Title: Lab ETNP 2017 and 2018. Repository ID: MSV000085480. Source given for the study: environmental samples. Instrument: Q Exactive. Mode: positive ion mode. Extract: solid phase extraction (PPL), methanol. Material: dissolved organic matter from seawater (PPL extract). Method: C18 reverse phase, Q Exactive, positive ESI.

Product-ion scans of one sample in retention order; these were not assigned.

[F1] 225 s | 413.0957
```
161.060|100
179.070|97
111.044|93
133.065|91
83.049|89
135.080|87
137.060|86
395.137|86
109.028|80
378.120|74
396.128|70
165.055|70
109.065|69
97.065|65
121.065|64
91.054|61
95.049|59
199.112|58
205.085|54
317.105|54
105.070|54
217.122|52
185.096|52
157.101|52
381.126|52
377.121|50
125.060|50
79.055|50
```

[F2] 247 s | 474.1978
```
439.111|100
421.155|98
393.114|80
379.098|73
361.131|65
375.147|64
361.090|62
389.127|61
403.140|60
439.166|59
343.118|58
347.112|58
315.123|58
393.164|56
315.085|55
456.272|54
333.097|53
407.098|53
375.103|51
421.108|49
301.107|48
111.044|45
229.086|44
167.071|44
411.121|44
379.147|43
329.102|43
365.122|43
```

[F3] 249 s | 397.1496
```
397.155|100
379.143|83
101.060|76
301.108|70
365.134|68
195.065|66
111.044|62
347.117|60
319.120|58
361.128|57
273.113|52
380.134|52
125.060|51
259.095|49
213.092|47
287.092|46
95.049|45
167.070|44
333.137|44
337.136|38
329.103|38
227.107|37
215.107|37
351.150|36
287.128|35
231.101|34
315.123|34
135.044|33
```

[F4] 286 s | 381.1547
```
349.138|100
363.146|83
257.118|65
303.124|57
215.107|55
285.112|54
201.091|48
331.122|47
364.139|46
243.101|45
317.143|42
229.122|42
345.134|40
197.096|36
157.101|34
289.112|33
239.108|33
150.055|33
299.128|33
321.138|32
185.096|32
335.148|32
159.081|31
211.112|31
271.134|30
225.126|30
317.103|30
229.085|30
```

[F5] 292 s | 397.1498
```
301.107|100
379.139|94
397.152|92
273.112|91
319.119|80
365.130|78
227.107|76
231.101|73
347.116|71
287.128|64
245.117|63
241.087|63
213.092|63
259.095|60
333.139|58
201.091|57
185.096|57
287.094|56
380.132|54
217.086|53
361.126|52
315.123|52
337.128|51
173.096|51
189.091|51
203.107|51
187.111|51
215.107|50
```

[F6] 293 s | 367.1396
```
367.143|100
335.120|83
349.130|67
303.123|59
243.101|58
201.091|55
289.108|54
215.107|53
271.097|52
261.111|51
257.117|50
229.122|49
229.086|48
157.101|47
173.096|46
331.118|42
307.121|42
335.160|42
331.155|41
171.117|40
159.080|40
349.169|39
350.164|37
187.112|37
285.113|37
317.105|37
185.096|35
321.134|35
```

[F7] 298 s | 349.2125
```
349.214|100
199.043|16
317.111|15
331.158|14
243.101|13
303.124|12
317.148|12
229.085|11
285.149|11
229.121|11
331.121|11
127.039|10
289.111|10
305.186|10
201.090|10
243.137|10
215.107|9
197.096|9
257.115|9
199.111|9
271.095|9
171.116|9
271.132|9
303.160|9
185.096|8
83.049|8
95.049|8
211.112|8
```

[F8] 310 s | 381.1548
```
364.156|100
349.137|85
363.144|79
381.158|78
303.124|65
285.112|62
257.117|61
215.107|58
331.120|51
243.101|48
229.122|46
317.139|46
345.133|46
201.091|44
289.109|42
173.096|41
321.137|39
271.133|39
185.096|38
187.112|37
275.129|35
157.101|34
189.091|34
271.096|34
225.093|33
229.086|32
239.107|32
197.096|32
```

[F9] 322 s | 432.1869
```
397.149|100
365.123|96
337.128|92
319.117|89
379.138|83
351.144|64
291.122|62
347.113|61
259.097|59
305.101|58
383.134|57
231.101|52
277.107|52
287.091|51
432.183|50
273.112|49
323.112|46
301.107|46
245.081|42
305.138|41
333.133|40
173.096|38
217.086|35
189.091|35
369.156|34
263.091|34
205.086|33
333.097|33
```

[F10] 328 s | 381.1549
```
381.158|100
363.146|92
257.118|89
285.112|88
349.136|84
89.060|82
243.101|79
215.107|78
303.123|74
275.128|66
201.091|65
162.055|64
331.120|64
229.122|62
317.140|60
271.097|57
173.096|57
157.101|56
345.133|55
271.133|54
187.112|53
239.107|52
83.049|52
289.110|52
197.097|48
261.113|48
189.091|47
199.112|47
```

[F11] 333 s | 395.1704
```
395.173|100
363.151|88
271.133|87
299.128|82
377.161|82
317.139|77
257.117|74
215.107|67
285.112|65
331.156|65
211.112|62
173.096|60
345.135|59
159.081|59
243.101|59
229.122|58
201.091|58
271.097|57
359.149|57
239.107|53
157.101|52
303.124|51
109.065|51
187.112|51
185.096|51
225.128|50
225.092|50
313.143|50
```

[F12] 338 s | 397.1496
```
273.112|100
319.117|99
301.107|88
259.096|87
301.143|87
227.106|87
173.096|84
287.128|77
213.092|76
231.102|76
215.107|73
241.123|72
347.113|71
159.081|70
245.117|70
217.086|69
199.112|69
201.091|68
287.092|68
229.123|68
347.150|65
203.107|65
217.122|64
241.085|64
255.102|63
157.101|62
259.133|61
319.154|61
```

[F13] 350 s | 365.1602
```
365.162|100
287.128|79
347.151|73
241.122|64
199.112|60
227.107|58
301.144|55
245.117|53
333.138|52
259.132|51
269.117|50
273.114|50
185.096|47
319.154|47
305.139|46
157.101|44
173.096|44
213.091|44
171.117|43
213.127|43
329.138|43
255.138|40
315.124|38
159.080|38
255.101|38
217.122|34
147.080|34
215.107|34
```

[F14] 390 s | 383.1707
```
287.128|100
305.138|100
245.117|98
273.112|87
227.107|85
259.133|83
333.133|81
231.102|79
189.091|66
185.096|65
213.091|63
199.112|60
203.107|60
291.123|60
315.122|58
217.122|58
161.096|56
259.097|56
157.101|54
383.168|54
147.080|54
171.117|53
255.102|53
119.086|52
241.122|52
319.154|51
173.096|51
217.087|50
```

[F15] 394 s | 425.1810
```
315.122|100
287.128|92
329.139|89
227.107|89
269.117|85
425.186|84
283.133|82
347.149|81
333.134|78
241.122|77
301.143|73
375.145|71
273.113|70
255.139|67
393.155|67
173.096|66
185.096|65
199.112|64
255.102|64
109.065|62
213.092|62
201.091|61
157.101|60
137.060|59
259.133|58
187.112|58
245.117|56
119.085|56
```

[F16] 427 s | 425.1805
```
425.183|100
287.128|95
315.122|91
269.117|88
123.081|85
375.144|77
255.101|77
347.148|74
301.143|73
227.108|71
157.101|69
173.096|69
329.138|68
213.092|67
109.065|66
135.080|66
119.086|65
273.112|65
241.123|65
161.096|64
159.080|62
199.112|62
185.096|61
315.159|61
255.139|61
183.102|57
245.117|57
107.086|57
```

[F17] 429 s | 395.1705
```
257.117|100
317.138|97
395.166|93
229.122|70
271.133|70
285.112|69
299.128|69
215.107|68
299.164|66
303.122|63
275.128|61
243.138|61
197.096|60
243.101|59
345.133|58
363.142|56
187.112|54
257.153|52
345.170|51
189.091|49
335.149|49
211.112|48
201.091|48
183.117|48
171.117|46
157.101|45
285.148|45
239.107|45
```

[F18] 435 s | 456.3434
```
198.149|100
210.149|92
389.160|86
361.165|76
343.154|70
407.175|69
421.187|65
329.138|64
170.154|62
456.346|59
301.143|53
379.176|46
283.132|46
315.159|44
347.149|42
259.201|41
269.117|41
371.147|41
375.142|40
403.172|40
241.123|40
315.122|39
227.108|38
287.128|38
311.127|38
297.148|35
375.185|35
255.139|34
```

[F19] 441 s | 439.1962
```
283.133|100
301.144|91
329.138|87
241.123|86
361.165|79
311.127|77
119.086|75
343.155|73
107.086|72
439.200|72
95.049|65
189.091|65
109.065|65
315.122|64
227.108|62
173.096|60
215.106|60
135.080|60
269.117|59
287.128|59
161.096|57
157.102|57
171.117|56
347.150|56
177.092|56
315.159|54
97.065|54
259.132|53
```

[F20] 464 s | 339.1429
```
339.141|100
247.096|11
201.091|11
261.112|11
247.133|11
233.117|10
173.096|10
219.101|10
289.143|10
261.148|10
229.122|9
187.112|9
321.169|9
279.123|9
243.138|8
307.154|8
159.081|8
187.075|8
215.107|8
307.117|8
201.127|7
145.101|7
159.117|7
191.107|7
275.128|6
177.091|6
229.086|6
133.101|6
```

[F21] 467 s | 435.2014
```
119.085|100
357.170|98
403.180|93
339.159|90
159.081|78
241.123|77
297.148|77
107.085|75
343.154|75
417.187|75
187.111|74
109.065|72
279.138|72
159.117|70
133.102|69
283.133|69
311.163|68
157.101|68
95.086|67
95.049|65
385.162|63
215.108|63
269.119|63
131.085|62
269.152|61
189.091|61
105.070|60
175.112|60
```

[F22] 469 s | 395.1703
```
395.165|100
303.159|88
243.138|84
257.117|84
345.170|81
229.122|78
299.164|78
285.148|72
317.138|71
285.112|71
187.112|70
257.154|69
317.175|65
243.102|65
271.133|64
215.107|61
303.123|59
173.096|58
363.141|58
157.101|58
377.198|57
135.081|56
107.086|55
267.138|55
225.128|54
289.143|54
171.116|53
95.049|51
```

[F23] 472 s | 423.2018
```
313.143|100
285.148|96
373.165|94
345.170|94
327.159|88
93.070|86
271.133|85
253.124|85
267.138|84
225.128|79
119.085|78
257.117|78
215.107|78
295.132|77
107.085|76
135.080|74
187.112|73
299.127|73
105.070|69
391.177|68
173.096|68
229.122|68
331.154|68
157.101|67
145.102|65
121.065|64
185.097|64
299.164|64
```

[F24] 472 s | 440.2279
```
345.170|100
373.165|98
391.178|94
440.225|90
405.191|89
313.143|73
285.148|67
327.159|66
331.154|51
423.208|50
387.179|49
363.143|47
267.138|46
299.164|46
271.133|46
355.154|45
213.128|44
253.123|42
391.128|40
377.199|37
359.185|37
363.181|37
119.086|37
295.132|37
345.133|37
341.138|36
257.117|36
299.127|36
```

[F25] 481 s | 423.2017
```
313.143|100
285.148|94
327.159|92
253.122|85
157.101|83
391.176|81
171.117|78
331.154|77
299.128|76
119.086|75
93.070|73
215.107|72
373.165|72
107.086|70
267.137|69
345.170|68
211.112|66
257.154|64
271.133|64
187.112|62
185.096|62
161.096|62
299.164|61
239.107|60
151.075|60
109.065|60
229.123|59
169.101|59
```

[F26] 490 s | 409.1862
```
409.183|100
271.133|70
95.086|69
257.117|69
299.127|68
285.148|63
331.154|62
253.122|57
229.123|57
317.138|56
243.138|56
313.143|56
133.101|55
239.107|55
215.107|51
221.153|50
359.147|50
211.112|50
183.117|49
119.086|48
173.096|47
177.091|47
105.070|46
107.085|45
377.157|45
145.101|43
187.112|42
149.096|42
```

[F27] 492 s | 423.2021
```
423.206|100
295.282|96
313.143|62
345.170|58
327.158|53
285.149|49
373.164|49
391.177|48
253.123|47
225.129|45
105.070|45
331.153|43
271.132|43
95.086|42
135.080|42
157.101|42
203.107|42
229.122|42
107.086|42
147.080|42
133.101|41
243.138|40
211.112|40
119.086|40
161.096|40
145.101|39
109.065|39
81.070|38
```

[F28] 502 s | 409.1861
```
409.182|100
331.154|52
271.133|52
299.127|48
229.123|47
317.138|46
299.163|46
183.117|46
243.138|44
107.085|44
285.148|43
187.112|42
123.080|41
109.065|39
149.096|39
215.107|38
377.156|38
157.101|38
169.101|38
135.080|37
147.080|37
133.102|37
161.096|36
119.086|35
257.117|35
271.169|34
359.148|34
239.107|34
```

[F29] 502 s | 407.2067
```
329.175|100
297.148|91
357.170|80
375.182|79
311.164|70
255.138|69
105.070|69
269.153|64
315.159|62
119.086|61
283.133|61
145.101|58
389.195|58
107.086|57
315.122|55
227.108|54
237.128|54
133.101|53
199.112|52
171.117|49
201.127|49
157.101|49
269.119|49
183.116|48
81.070|48
95.086|47
241.124|47
161.096|47
```

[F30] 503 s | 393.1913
```
393.188|100
283.133|95
315.159|89
241.123|82
301.143|82
273.148|68
361.165|66
255.138|66
227.107|63
333.170|62
199.112|59
343.154|58
375.178|53
213.127|52
269.117|51
269.152|51
157.101|50
297.148|50
171.117|49
223.113|46
185.096|43
133.101|42
237.128|42
189.091|41
81.070|40
135.081|40
287.164|39
329.138|39
```
